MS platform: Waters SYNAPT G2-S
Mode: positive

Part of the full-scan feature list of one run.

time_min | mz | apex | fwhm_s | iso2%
7.89 | 289.253 | 2.1e3 | 38 | -
7.94 | 529.371 | 3.2e3 | 119 | -
7.94 | 609.881 | 3.1e3 | 119 | -
7.94 | 535.902 | 2.8e3 | 119 | -
7.94 | 297.241 | 2.8e3 | 119 | -
7.94 | 535.334 | 2.7e3 | 81 | -
7.94 | 606.942 | 2.7e3 | 84 | -
7.94 | 505.890 | 2.5e3 | 84 | -
7.94 | 321.131 | 2.5e3 | 73 | -
7.94 | 556.442 | 2.4e3 | 49 | -
7.94 | 749.039 | 2.2e3 | 37 | -
7.94 | 133.101 | 2.0e3 | 49 | -
7.99 | 464.837 | 3.4e3 | 119 | -
7.99 | 654.602 | 2.8e3 | 55 | -
7.99 | 426.218 | 2.8e3 | 55 | -
7.99 | 585.434 | 2.5e3 | 119 | -
7.99 | 121.040 | 2.5e3 | 81 | -
7.99 | 683.926 | 2.4e3 | 116 | -
7.99 | 503.323 | 2.3e3 | 37 | -
7.99 | 437.314 | 2.3e3 | 49 | -
7.99 | 700.557 | 2.3e3 | 24 | -
7.99 | 310.236 | 2.2e3 | 49 | -
7.99 | 355.284 | 2.2e3 | 26 | -
7.99 | 660.440 | 2.2e3 | 46 | -
7.99 | 491.373 | 2.0e3 | 52 | -
7.99 | 1184.846 | 1.9e3 | 15 | -
8.04 | 625.519 | 1.3e4 | 18 | -
8.04 | 229.141 | 1.2e4 | 93 | -
8.04 | 813.573 | 4.2e3 | 70 | -
8.04 | 456.317 | 3.0e3 | 122 | -
8.04 | 616.959 | 2.5e3 | 87 | -
8.04 | 756.536 | 2.2e3 | 32 | -
8.04 | 267.172 | 2.2e3 | 52 | -
8.04 | 503.309 | 2.1e3 | 29 | -
8.04 | 242.284 | 2.0e3 | 49 | -
8.09 | 794.567 | 1.4e4 | 21 | -
8.09 | 409.279 | 4.0e3 | 122 | -
8.09 | 250.178 | 3.6e3 | 122 | -
8.09 | 443.304 | 2.5e3 | 116 | -
8.09 | 521.332 | 2.5e3 | 99 | -
8.09 | 519.387 | 2.4e3 | 84 | -
8.09 | 832.634 | 2.4e3 | 81 | -
8.09 | 692.465 | 2.2e3 | 52 | -
8.09 | 573.359 | 2.2e3 | 52 | -
8.09 | 172.095 | 2.2e3 | 24 | -
8.09 | 349.184 | 2.1e3 | 44 | -
8.09 | 152.989 | 1.8e3 | 32 | -
8.14 | 693.622 | 4.6e3 | 64 | -
8.14 | 224.128 | 2.5e3 | 116 | -
8.14 | 133.068 | 2.3e3 | 34 | -
8.14 | 267.158 | 2.0e3 | 52 | -
8.19 | 836.544 | 7.4e3 | 14 | -
8.19 | 495.441 | 5.1e3 | 26 | -
8.19 | 543.339 | 2.6e3 | 81 | -
8.19 | 512.415 | 2.3e3 | 75 | -
8.19 | 409.181 | 2.0e3 | 49 | -
8.27 | 744.587 | 7.7e3 | 17 | -
8.27 | 836.086 | 2.5e3 | 29 | -
8.27 | 691.960 | 2.5e3 | 52 | -
8.27 | 533.386 | 2.3e3 | 52 | -
8.27 | 433.331 | 2.1e3 | 52 | -
8.32 | 697.933 | 2.4e3 | 52 | -
8.32 | 647.934 | 2.3e3 | 41 | -
8.32 | 696.438 | 2.1e3 | 58 | -
8.37 | 824.541 | 1.4e4 | 17 | -
8.37 | 195.149 | 2.4e3 | 47 | -
8.37 | 639.899 | 2.2e3 | 43 | -
8.37 | 625.921 | 2.0e3 | 41 | -
8.42 | 780.633 | 3.2e3 | 84 | -
8.42 | 680.619 | 2.2e3 | 32 | -
8.47 | 577.420 | 8.8e3 | 18 | -
8.47 | 561.449 | 7.4e3 | 15 | -
8.47 | 595.372 | 2.8e3 | 116 | -
8.47 | 465.339 | 2.6e3 | 38 | -
8.52 | 521.456 | 7.9e3 | 23 | -
8.52 | 610.184 | 2.8e3 | 81 | -
8.58 | 655.565 | 1.3e4 | 12 | -
8.58 | 760.637 | 1.1e4 | 20 | -
8.63 | 762.233 | 1.2e4 | 14 | -
8.63 | 577.519 | 1.1e4 | 17 | -
8.63 | 840.526 | 9.5e3 | 14 | -
8.63 | 496.340 | 9.2e3 | 14 | -
8.63 | 852.562 | 7.2e3 | 26 | -
8.63 | 883.512 | 7.0e3 | 14 | -
8.63 | 478.328 | 6.6e3 | 20 | -
8.63 | 761.743 | 6.1e3 | 14 | -
8.63 | 601.515 | 4.5e3 | 17 | -
8.68 | 761.915 | 1.4e4 | 14 | -
8.68 | 761.447 | 1.3e4 | 14 | -
8.68 | 783.635 | 9.5e3 | 14 | -
8.68 | 762.123 | 9.0e3 | 14 | -
8.68 | 504.344 | 4.7e3 | 14 | -
8.75 | 556.442 | 2.0e3 | 29 | -
8.81 | 254.248 | 2.2e3 | 82 | -
8.86 | 814.537 | 1.1e4 | 12 | -
8.86 | 266.173 | 2.3e3 | 18 | -
8.86 | 497.377 | 2.1e3 | 18 | -
8.91 | 104.107 | 2.8e3 | 72 | -
8.96 | 887.561 | 6.0e3 | 12 | -
8.96 | 909.538 | 2.4e3 | 23 | -
9.01 | 874.572 | 1.4e4 | 12 | -
9.01 | 603.438 | 1.1e4 | 15 | -
9.01 | 858.597 | 8.0e3 | 12 | -
9.01 | 547.472 | 7.8e3 | 29 | -
9.01 | 809.652 | 7.6e3 | 12 | -
9.01 | 587.464 | 7.3e3 | 18 | -
9.01 | 607.441 | 2.8e3 | 116 | -
9.06 | 707.489 | 3.0e3 | 12 | -
9.06 | 548.613 | 2.7e3 | 58 | -
9.06 | 475.326 | 2.6e3 | 21 | -
9.06 | 226.180 | 2.5e3 | 21 | -
9.06 | 252.145 | 2.5e3 | 116 | -
9.06 | 175.148 | 2.5e3 | 21 | -
9.06 | 426.218 | 2.5e3 | 18 | -
9.06 | 604.355 | 2.3e3 | 15 | -
9.06 | 621.440 | 2.3e3 | 21 | -
9.06 | 505.891 | 2.2e3 | 12 | -
9.06 | 468.388 | 2.0e3 | 21 | -
9.11 | 748.584 | 4.9e3 | 14 | -
9.11 | 638.607 | 2.9e3 | 64 | -
9.11 | 277.105 | 2.2e3 | 35 | -
9.24 | 892.543 | 7.5e3 | 20 | -
9.29 | 503.326 | 3.0e3 | 99 | -
9.34 | 814.621 | 4.8e3 | 23 | -
9.44 | 798.542 | 4.1e3 | 15 | -
9.44 | 252.144 | 2.8e3 | 229 | -
9.44 | 319.226 | 2.6e3 | 151 | -
9.49 | 495.266 | 1.4e4 | 15 | -
9.49 | 680.481 | 1.0e4 | 12 | -
9.49 | 736.543 | 1.0e4 | 15 | -
9.49 | 707.491 | 8.4e3 | 15 | -
9.49 | 708.493 | 6.6e3 | 67 | -
9.49 | 509.456 | 4.4e3 | 84 | -
9.49 | 133.101 | 3.1e3 | 148 | -
9.49 | 587.464 | 3.1e3 | 49 | -
9.49 | 369.351 | 2.8e3 | 84 | -
9.49 | 609.281 | 2.5e3 | 125 | -
9.49 | 722.504 | 2.5e3 | 73 | -
9.49 | 95.086 | 2.5e3 | 58 | -
9.54 | 537.536 | 1.3e4 | 23 | -
9.54 | 535.470 | 3.9e3 | 105 | -
9.54 | 159.117 | 2.7e3 | 241 | -
9.54 | 420.317 | 2.6e3 | 174 | -
9.54 | 628.955 | 2.6e3 | 70 | -
9.59 | 559.517 | 7.3e3 | 81 | -
9.59 | 365.277 | 4.9e3 | 251 | -
9.59 | 561.449 | 3.4e3 | 99 | -
9.59 | 575.492 | 3.3e3 | 58 | -
9.59 | 533.455 | 2.9e3 | 75 | -
9.59 | 312.167 | 2.4e3 | 75 | -
9.64 | 536.613 | 2.5e3 | 46 | -
9.77 | 575.467 | 2.9e3 | 81 | -
9.82 | 720.590 | 1.1e4 | 12 | -
9.87 | 639.494 | 8.7e3 | 12 | -
9.87 | 804.491 | 6.5e3 | 15 | -
9.87 | 441.324 | 2.5e3 | 63 | -
9.92 | 858.597 | 1.0e4 | 12 | -
9.92 | 796.582 | 7.0e3 | 15 | -
9.92 | 299.258 | 2.6e3 | 32 | -
9.97 | 74.097 | 2.4e3 | 139 | -
9.97 | 121.101 | 2.0e3 | 44 | -
10.02 | 151.097 | 2.0e3 | 64 | -
10.07 | 746.605 | 1.1e4 | 17 | -
10.07 | 784.563 | 3.6e3 | 14 | -
10.07 | 617.886 | 2.2e3 | 46 | -
10.07 | 656.535 | 1.9e3 | 29 | -
10.07 | 719.946 | 1.8e3 | 29 | -
10.12 | 164.128 | 3.9e3 | 370 | -
10.12 | 267.158 | 2.2e3 | 66 | -
10.20 | 713.973 | 2.1e3 | 32 | -
10.25 | 200.074 | 2.9e3 | 232 | -
10.25 | 691.960 | 2.6e3 | 107 | -
10.25 | 601.876 | 2.1e3 | 102 | -
10.25 | 338.231 | 2.1e3 | 52 | -
10.25 | 744.582 | 2.1e3 | 72 | -
10.25 | 604.412 | 2.0e3 | 23 | -
10.25 | 735.987 | 2.0e3 | 15 | -
10.25 | 157.134 | 1.9e3 | 58 | -
10.30 | 661.489 | 2.2e3 | 79 | -
10.30 | 565.855 | 1.8e3 | 15 | -
10.30 | 513.324 | 1.8e3 | 29 | -
10.35 | 663.495 | 1.3e4 | 15 | -
10.35 | 148.112 | 3.4e3 | 370 | -
10.35 | 617.453 | 3.1e3 | 119 | -
10.35 | 280.263 | 2.0e3 | 46 | -
10.40 | 229.141 | 1.3e4 | 385 | -
10.40 | 773.617 | 2.5e3 | 66 | -
10.40 | 491.373 | 2.2e3 | 84 | -
10.40 | 548.393 | 2.1e3 | 52 | -
10.40 | 152.989 | 2.0e3 | 29 | -
10.45 | 194.119 | 2.9e3 | 189 | -
10.45 | 749.038 | 2.2e3 | 66 | -
10.45 | 634.449 | 2.1e3 | 84 | -
10.45 | 453.210 | 1.9e3 | 23 | -
10.45 | 600.467 | 1.9e3 | 32 | -
10.50 | 682.633 | 2.4e3 | 52 | -
10.50 | 302.248 | 2.2e3 | 32 | -
10.50 | 640.536 | 2.2e3 | 67 | -
10.56 | 210.160 | 2.0e3 | 29 | -
10.56 | 740.463 | 1.9e3 | 21 | -
10.61 | 421.332 | 2.2e3 | 133 | -
10.61 | 333.147 | 2.1e3 | 26 | -
10.61 | 623.889 | 1.9e3 | 40 | -
10.61 | 226.216 | 1.9e3 | 20 | -
10.68 | 551.410 | 1.1e4 | 14 | -
10.68 | 567.383 | 8.5e3 | 20 | -
10.68 | 604.412 | 2.1e3 | 29 | -
10.68 | 584.474 | 2.0e3 | 14 | -
10.73 | 464.836 | 3.4e3 | 238 | -
10.73 | 392.290 | 2.9e3 | 20 | -
10.79 | 684.203 | 1.3e4 | 76 | 47
10.79 | 876.587 | 1.1e4 | 12 | -
10.79 | 195.149 | 2.4e3 | 200 | -
10.79 | 199.181 | 2.0e3 | 34 | -
10.84 | 569.368 | 1.2e4 | 12 | -
10.84 | 850.572 | 1.2e4 | 15 | -
10.84 | 585.342 | 1.0e4 | 12 | -
10.84 | 834.598 | 6.2e3 | 12 | -
10.84 | 807.635 | 6.1e3 | 12 | -
10.84 | 841.637 | 2.5e3 | 82 | -
10.84 | 385.234 | 2.1e3 | 58 | -
10.89 | 781.619 | 1.4e4 | 15 | -
10.89 | 823.608 | 8.1e3 | 12 | -
10.89 | 285.242 | 4.6e3 | 32 | -
10.89 | 455.338 | 2.7e3 | 151 | -
10.89 | 980.593 | 1.8e3 | 35 | -
10.94 | 317.115 | 3.6e3 | 238 | -
10.94 | 293.174 | 2.2e3 | 174 | -
10.94 | 225.179 | 1.9e3 | 46 | -
10.94 | 360.324 | 1.9e3 | 29 | -
10.99 | 784.582 | 1.3e4 | 17 | -
10.99 | 273.167 | 2.7e3 | 222 | -
10.99 | 601.477 | 2.2e3 | 55 | -
10.99 | 799.558 | 2.1e3 | 23 | -
11.04 | 546.398 | 2.1e3 | 32 | -
11.09 | 289.253 | 1.9e3 | 17 | -
11.09 | 494.566 | 1.9e3 | 46 | -
11.17 | 393.209 | 1.8e3 | 20 | -
11.22 | 314.277 | 3.8e3 | 18 | -
11.27 | 411.310 | 2.0e3 | 81 | -
11.32 | 790.553 | 3.5e3 | 12 | -
11.32 | 521.455 | 1.9e3 | 35 | -
11.37 | 751.524 | 8.2e3 | 12 | -
11.37 | 823.608 | 7.8e3 | 15 | -
11.37 | 878.586 | 6.8e3 | 12 | -
11.37 | 807.635 | 6.8e3 | 12 | -
11.37 | 104.107 | 3.0e3 | 209 | -
11.37 | 1184.847 | 2.1e3 | 29 | -
11.37 | 152.989 | 2.1e3 | 64 | -
11.37 | 85.101 | 2.0e3 | 41 | -
11.47 | 670.561 | 2.1e3 | 47 | -
11.52 | 778.045 | 2.3e3 | 203 | -
11.52 | 133.068 | 2.2e3 | 98 | -
11.52 | 640.535 | 2.0e3 | 26 | -
11.52 | 240.171 | 2.0e3 | 43 | -
11.57 | 519.384 | 2.5e3 | 207 | -
11.65 | 97.076 | 3.2e3 | 222 | -
11.65 | 344.228 | 2.1e3 | 61 | -
11.65 | 799.557 | 2.1e3 | 17 | -
11.70 | 675.920 | 3.2e3 | 765 | -
11.75 | 340.761 | 4.3e3 | 379 | -
11.75 | 321.131 | 2.7e3 | 197 | -
11.75 | 261.148 | 2.1e3 | 41 | -
11.80 | 852.587 | 1.3e4 | 15 | -
11.80 | 114.111 | 2.4e3 | 187 | -
11.80 | 744.582 | 2.2e3 | 18 | -
11.80 | 199.181 | 2.0e3 | 29 | -
11.80 | 516.302 | 1.9e3 | 26 | -
11.80 | 121.966 | 1.9e3 | 35 | -
11.85 | 560.502 | 4.0e3 | 79 | -
11.85 | 576.477 | 3.2e3 | 82 | -
11.85 | 121.040 | 2.8e3 | 222 | -
11.85 | 302.248 | 2.1e3 | 35 | -
11.85 | 331.215 | 2.0e3 | 52 | -
11.85 | 713.973 | 2.0e3 | 26 | -
11.85 | 601.875 | 1.9e3 | 26 | -
11.90 | 337.273 | 1.2e4 | 15 | -
11.90 | 634.467 | 3.7e3 | 12 | -
11.90 | 263.237 | 2.6e3 | 15 | -
11.95 | 651.471 | 2.1e3 | 37 | -
11.95 | 385.234 | 2.0e3 | 46 | -
12.00 | 441.324 | 2.6e3 | 41 | -
12.00 | 609.281 | 2.4e3 | 29 | -
12.00 | 132.102 | 2.4e3 | 216 | -
12.00 | 289.253 | 2.1e3 | 43 | -
12.05 | 697.652 | 5.7e3 | 67 | -
12.05 | 168.149 | 3.9e3 | 376 | -
12.05 | 336.129 | 2.5e3 | 191 | -
12.05 | 661.494 | 2.2e3 | 104 | -
12.05 | 670.449 | 2.1e3 | 159 | -
12.05 | 1140.820 | 2.0e3 | 50 | -
12.13 | 150.113 | 8.1e3 | 257 | -
12.13 | 308.207 | 3.2e3 | 376 | -
12.13 | 538.521 | 2.6e3 | 67 | -
12.13 | 617.886 | 1.9e3 | 23 | -
12.18 | 746.568 | 1.3e4 | 17 | -
12.23 | 696.649 | 1.2e4 | 67 | -
12.23 | 601.519 | 1.1e4 | 26 | -
12.23 | 656.536 | 4.5e3 | 15 | -
12.23 | 472.322 | 2.8e3 | 276 | -
12.23 | 144.982 | 2.8e3 | 232 | -
12.23 | 474.863 | 2.6e3 | 212 | -
12.23 | 516.302 | 2.0e3 | 26 | -
12.28 | 640.537 | 2.0e3 | 58 | -
12.28 | 709.497 | 1.9e3 | 35 | -
12.33 | 215.125 | 1.4e4 | 253 | -
12.33 | 565.425 | 1.1e4 | 15 | -
12.33 | 581.400 | 8.5e3 | 12 | -
12.33 | 426.218 | 3.0e3 | 222 | -
12.33 | 133.068 | 2.1e3 | 55 | -
12.38 | 799.669 | 7.2e3 | 15 | -
12.38 | 465.339 | 2.7e3 | 226 | -
12.38 | 538.491 | 2.5e3 | 61 | -
12.38 | 722.501 | 2.0e3 | 69 | -
12.49 | 233.078 | 9.6e3 | 411 | -
12.49 | 651.471 | 2.2e3 | 32 | -
12.54 | 182.129 | 1.2e4 | 750 | -
12.54 | 773.651 | 7.1e3 | 14 | -
12.54 | 811.607 | 3.9e3 | 14 | -
12.54 | 267.172 | 2.7e3 | 212 | -
12.54 | 135.117 | 2.1e3 | 29 | -
12.61 | 149.108 | 2.7e3 | 235 | -
12.61 | 172.095 | 2.3e3 | 181 | -
12.61 | 225.179 | 2.3e3 | 81 | -
12.66 | 604.526 | 3.5e3 | 61 | -
12.66 | 224.128 | 2.6e3 | 216 | -
12.66 | 363.310 | 2.3e3 | 35 | -
12.66 | 303.232 | 2.0e3 | 52 | -
12.72 | 588.550 | 6.0e3 | 90 | -
12.72 | 309.204 | 4.0e3 | 244 | -
12.82 | 199.181 | 2.1e3 | 41 | -
12.82 | 385.234 | 2.1e3 | 29 | -
12.82 | 240.171 | 2.0e3 | 24 | -
12.87 | 262.114 | 3.6e3 | 238 | -
12.92 | 165.138 | 3.3e3 | 376 | -
12.92 | 267.158 | 2.2e3 | 98 | -
12.92 | 338.230 | 2.2e3 | 119 | -
12.97 | 280.263 | 2.1e3 | 15 | -
13.02 | 799.669 | 7.5e3 | 17 | -
13.10 | 683.501 | 2.4e3 | 43 | -
13.10 | 670.450 | 2.3e3 | 20 | -
13.10 | 151.097 | 2.2e3 | 46 | -
13.20 | 409.279 | 4.4e3 | 244 | -
13.20 | 266.173 | 2.6e3 | 232 | -
13.20 | 427.283 | 2.2e3 | 148 | -
13.20 | 344.227 | 2.0e3 | 49 | -
13.25 | 587.868 | 2.8e3 | 219 | -
13.25 | 604.354 | 2.5e3 | 222 | -
13.30 | 350.254 | 8.0e3 | 605 | -
13.30 | 609.881 | 3.7e3 | 244 | -
13.30 | 617.384 | 3.5e3 | 244 | -
13.30 | 667.414 | 3.0e3 | 238 | -
13.30 | 705.939 | 2.5e3 | 87 | -
13.35 | 653.907 | 3.4e3 | 762 | -
13.35 | 719.446 | 3.1e3 | 376 | -
13.40 | 118.065 | 1.1e4 | 747 | -
13.40 | 619.470 | 5.1e3 | 142 | -
13.40 | 631.893 | 3.5e3 | 765 | -
13.40 | 137.096 | 3.4e3 | 244 | -
13.40 | 214.253 | 3.1e3 | 379 | -
13.45 | 402.358 | 1.3e4 | 608 | -
13.45 | 733.522 | 1.3e4 | 90 | -
13.45 | 284.331 | 6.3e3 | 463 | -
13.45 | 473.321 | 6.2e3 | 130 | -
13.45 | 778.045 | 4.2e3 | 15 | -
13.45 | 421.232 | 4.0e3 | 379 | -
13.45 | 529.371 | 3.9e3 | 257 | -
13.45 | 596.597 | 3.7e3 | 40 | -
13.45 | 709.501 | 3.4e3 | 21 | -
13.50 | 791.559 | 1.4e4 | 32 | -
13.50 | 557.413 | 1.2e4 | 254 | -
13.50 | 755.535 | 1.1e4 | 131 | -
13.50 | 535.400 | 8.5e3 | 154 | -
13.50 | 579.927 | 8.1e3 | 264 | -
13.50 | 814.074 | 6.9e3 | 29 | -
13.50 | 964.713 | 6.0e3 | 32 | -
13.50 | 388.394 | 5.9e3 | 229 | -
13.50 | 835.585 | 5.8e3 | 52 | -
13.50 | 1052.767 | 5.5e3 | 23 | -
13.50 | 876.660 | 5.2e3 | 29 | -
13.50 | 1008.739 | 5.1e3 | 26 | -
13.50 | 1096.793 | 5.0e3 | 23 | -
13.50 | 1140.819 | 4.8e3 | 26 | -
13.50 | 629.510 | 4.8e3 | 81 | -
13.50 | 1184.845 | 4.6e3 | 32 | -
13.50 | 691.959 | 4.5e3 | 32 | -
13.50 | 326.378 | 4.3e3 | 326 | -
13.50 | 513.384 | 4.2e3 | 254 | -
13.50 | 251.047 | 3.8e3 | 396 | -
13.50 | 732.528 | 3.7e3 | 49 | -
13.58 | 1168.850 | 1.4e4 | 29 | -
13.58 | 540.902 | 7.3e3 | 35 | -
13.58 | 518.889 | 6.1e3 | 38 | -
13.58 | 562.914 | 6.0e3 | 32 | -
13.58 | 584.928 | 5.8e3 | 23 | -
13.58 | 503.324 | 5.6e3 | 67 | -
13.58 | 920.686 | 5.3e3 | 23 | -
13.58 | 298.347 | 5.1e3 | 238 | -
13.58 | 606.942 | 5.0e3 | 32 | -
13.58 | 700.561 | 4.9e3 | 29 | -
